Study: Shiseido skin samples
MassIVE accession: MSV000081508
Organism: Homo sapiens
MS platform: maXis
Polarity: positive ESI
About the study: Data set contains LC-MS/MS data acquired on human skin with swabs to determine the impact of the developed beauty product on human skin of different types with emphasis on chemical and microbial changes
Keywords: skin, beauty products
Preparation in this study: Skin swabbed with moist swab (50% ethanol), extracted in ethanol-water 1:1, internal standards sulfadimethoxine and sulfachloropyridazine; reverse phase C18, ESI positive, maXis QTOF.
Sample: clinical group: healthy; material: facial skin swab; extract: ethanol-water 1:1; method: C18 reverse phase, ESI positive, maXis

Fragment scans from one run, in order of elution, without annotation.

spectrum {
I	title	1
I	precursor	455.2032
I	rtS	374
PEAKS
(447.4521,16), (438.1952,18), (437.8507,13)
(437.1911,100), (430.6585,14), (403.8158,13)
(375.2443,20), (366.8756,19), (358.2305,12)
(330.1846,12), (305.2036,14), (269.1940,15)
(254.8740,13), (223.1332,13)
}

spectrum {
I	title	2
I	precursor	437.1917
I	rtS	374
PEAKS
(437.1890,100), (421.1637,14), (420.1794,19)
(419.1759,84), (401.1753,11), (385.1494,6)
(383.1574,15), (365.1423,18), (341.2621,6)
(331.2176,9), (307.2617,7), (287.1894,9)
(277.0063,7), (238.0505,6)
}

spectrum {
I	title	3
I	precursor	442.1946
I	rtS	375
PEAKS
(438.1866,36), (437.1880,100), (420.1826,40)
(419.1842,31), (394.0469,20), (383.1494,21)
(365.1447,21), (363.3119,97), (346.8881,25)
(339.2343,23), (307.1052,27), (277.0978,19)
(134.0978,24), (133.0858,27)
}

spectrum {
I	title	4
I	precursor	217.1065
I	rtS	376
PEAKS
(126.0470,100)
}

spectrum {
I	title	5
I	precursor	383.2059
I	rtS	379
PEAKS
(383.2092,37), (381.2502,48), (353.2061,100)
(341.4039,57), (334.8543,70), (322.9739,72)
(322.0252,56), (303.1440,78), (291.2661,45)
(283.2769,100), (253.1111,80), (192.8784,49)
(161.0648,90), (122.0400,25)
}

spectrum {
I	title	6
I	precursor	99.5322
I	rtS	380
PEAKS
(97.0285,42), (88.0249,100), (87.0041,35)
(79.0172,54)
}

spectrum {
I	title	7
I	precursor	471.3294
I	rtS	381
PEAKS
(471.3270,100), (469.2546,13), (458.7619,13)
(433.1885,15), (417.6951,11), (404.3669,14)
(401.1642,12), (309.2769,11), (301.2704,11)
(273.1301,13), (243.1648,12), (233.0701,14)
(134.0924,15), (89.0581,18)
}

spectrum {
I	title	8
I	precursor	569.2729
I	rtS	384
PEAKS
(569.2715,100), (567.6639,13), (567.3198,8)
(490.3070,10), (489.3130,43), (478.2365,11)
(445.3115,9), (437.1135,10), (383.9984,8)
(375.2532,11), (277.0950,19), (219.1115,8)
(188.1020,11), (144.0765,8)
}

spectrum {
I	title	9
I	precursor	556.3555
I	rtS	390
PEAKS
(556.3549,100), (553.8579,9), (545.3798,8)
(541.2928,10), (497.2225,7), (441.3287,8)
(380.2483,7), (380.1080,8), (353.7896,7)
(330.2953,9), (283.1745,7), (169.1941,7)
(97.1003,7), (89.0592,9)
}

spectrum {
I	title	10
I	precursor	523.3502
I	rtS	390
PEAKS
(520.8138,30), (520.0185,28), (519.8114,28)
(507.4980,89), (498.7982,100), (498.4915,42)
(498.2994,54), (382.2419,32), (333.1899,36)
(257.2492,42), (236.9056,28), (216.0650,30)
(177.1103,37), (133.0875,57)
}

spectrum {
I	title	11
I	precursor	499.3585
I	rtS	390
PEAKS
(499.3609,73), (497.2955,49), (476.2835,53)
(463.2657,41), (429.2863,37), (417.7341,40)
(333.1934,76), (309.1935,38), (233.0663,45)
(177.1140,100), (133.0827,66), (97.1026,81)
(89.0605,67), (85.1005,47)
}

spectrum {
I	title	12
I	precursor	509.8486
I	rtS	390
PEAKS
(508.3413,30), (507.4944,100), (507.3227,61)
(501.3348,32), (499.8591,28), (455.5355,29)
(375.2147,46), (334.1830,30), (333.1878,44)
(276.1557,46), (210.1183,48), (195.0081,30)
(177.1111,63), (89.0592,86)
}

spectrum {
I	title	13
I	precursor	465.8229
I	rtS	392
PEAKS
(463.3015,34), (457.3041,60), (451.3719,45)
(289.1655,39), (276.1553,33), (257.2536,28)
(221.1540,33), (213.2254,61), (210.0898,22)
(177.1121,35), (144.0783,24), (133.0857,77)
(99.1194,31), (89.0575,100)
}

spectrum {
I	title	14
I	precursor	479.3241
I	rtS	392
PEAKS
(455.2724,56), (454.2686,80), (377.2160,46)
(368.8566,36), (297.0896,41), (247.1814,40)
(232.1263,45), (200.0474,37), (177.1114,54)
(169.1988,46), (133.0874,100), (90.0643,57)
(89.0564,68), (85.1013,39)
}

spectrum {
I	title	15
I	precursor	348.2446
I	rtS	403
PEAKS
(348.2480,93), (346.3085,62), (338.3815,82)
(329.1967,66), (312.1833,72), (311.2545,61)
(275.1623,47), (251.1383,52), (237.2251,71)
(223.0538,55), (219.2141,100), (217.1930,45)
(202.1213,89), (115.1090,52)
}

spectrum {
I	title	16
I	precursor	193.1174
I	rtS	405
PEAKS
(175.9762,17), (175.0380,13), (174.9693,100)
(174.9484,25), (169.9885,11), (151.9417,16)
}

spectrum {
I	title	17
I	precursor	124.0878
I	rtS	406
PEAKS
(124.0860,100), (88.9507,20)
}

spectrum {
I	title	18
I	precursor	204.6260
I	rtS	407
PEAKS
(202.1203,14), (197.1148,4), (180.9585,24)
(167.1643,5), (167.0270,47), (165.1265,14)
(149.0151,29), (131.0010,100), (121.1014,36)
(112.9939,36), (98.9754,22), (93.0696,32)
(79.0516,5)
}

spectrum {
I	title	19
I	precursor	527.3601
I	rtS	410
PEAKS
(527.3549,100), (525.8516,15), (525.3563,44)
(524.7206,11), (507.5037,24), (363.1653,11)
(311.2912,12), (309.2749,12), (296.2115,11)
(281.2443,13), (269.2488,15), (233.0644,14)
(175.0968,15), (121.1003,13)
}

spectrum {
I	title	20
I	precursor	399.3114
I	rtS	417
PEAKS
(399.3071,100), (383.2229,4), (379.2005,5)
(372.0651,5), (363.1285,4), (352.2463,4)
(344.1601,3), (311.2949,9), (301.9039,7)
(274.1071,3), (271.9179,4), (257.8690,4)
(205.9170,5), (184.0702,4)
}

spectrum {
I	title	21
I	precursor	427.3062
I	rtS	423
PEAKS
(427.3022,100), (425.2892,12), (409.1948,20)
(385.1971,25), (373.2836,21), (349.3264,21)
(342.1507,27), (333.0938,16), (318.0096,22)
(312.2294,16), (260.0880,15), (197.1349,23)
(195.0799,31), (155.1067,8)
}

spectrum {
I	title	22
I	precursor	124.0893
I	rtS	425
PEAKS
(107.0669,100), (86.9550,85)
}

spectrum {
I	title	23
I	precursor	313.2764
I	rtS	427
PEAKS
(313.2763,100), (295.8174,5), (275.2777,4)
(275.2556,6), (257.2423,4), (253.2549,4)
(245.1060,3), (239.2422,5), (195.1746,3)
(183.1632,5), (181.0504,3), (163.1416,6)
(113.1329,5), (109.0974,3)
}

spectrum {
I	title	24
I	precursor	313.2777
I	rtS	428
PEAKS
(313.2755,100), (311.2587,11), (311.1814,10)
(310.2086,4), (296.2924,6), (293.1882,9)
(259.1169,9), (254.8920,11), (244.8980,7)
(165.0452,9), (153.1287,6)
}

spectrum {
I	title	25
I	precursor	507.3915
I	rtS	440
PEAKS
(504.3921,7), (475.9181,8), (403.2129,7)
(363.6990,7), (357.3065,23), (339.1738,7)
(285.2801,9), (284.2678,21), (283.2653,99)
(270.2568,8), (269.2478,100), (204.1483,7)
(167.1102,8), (151.0992,8)
}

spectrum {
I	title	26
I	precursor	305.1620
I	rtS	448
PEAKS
(305.1596,100), (303.2386,9), (276.1975,13)
(192.1093,10), (190.0853,8)
}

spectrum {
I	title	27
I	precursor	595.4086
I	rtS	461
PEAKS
(593.3816,41), (592.8871,51), (592.8561,51)
(592.3789,65), (570.3492,100), (562.8752,65)
(562.3712,76), (483.2741,39), (370.7612,45)
(313.3148,41), (311.2969,57), (254.8738,32)
(225.2536,40), (205.0688,40)
}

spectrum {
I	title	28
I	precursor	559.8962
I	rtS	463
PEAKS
(558.3367,19), (557.4057,100), (551.8861,19)
(529.8663,20), (440.2438,16), (420.2262,16)
(375.1872,14), (309.2711,16), (281.2407,15)
(221.1319,17), (211.0349,18), (177.1121,18)
(175.0969,16), (89.0582,19)
}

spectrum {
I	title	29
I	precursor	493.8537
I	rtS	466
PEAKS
(492.3508,29), (492.3149,31), (485.8491,33)
(485.3350,100), (481.2663,37), (474.3163,34)
(394.1798,26), (300.2268,31), (298.1668,49)
(254.1411,53), (239.1500,34), (188.1010,26)
(139.0786,27), (89.0621,36)
}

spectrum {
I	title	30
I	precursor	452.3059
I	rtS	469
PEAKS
(452.3004,100), (450.2863,16), (449.2688,24)
(449.1397,16), (441.3174,10), (438.3154,16)
(437.2304,13), (408.7970,13), (403.0028,13)
(393.2907,14), (364.2214,17), (339.0373,12)
(316.9716,11), (183.2133,14)
}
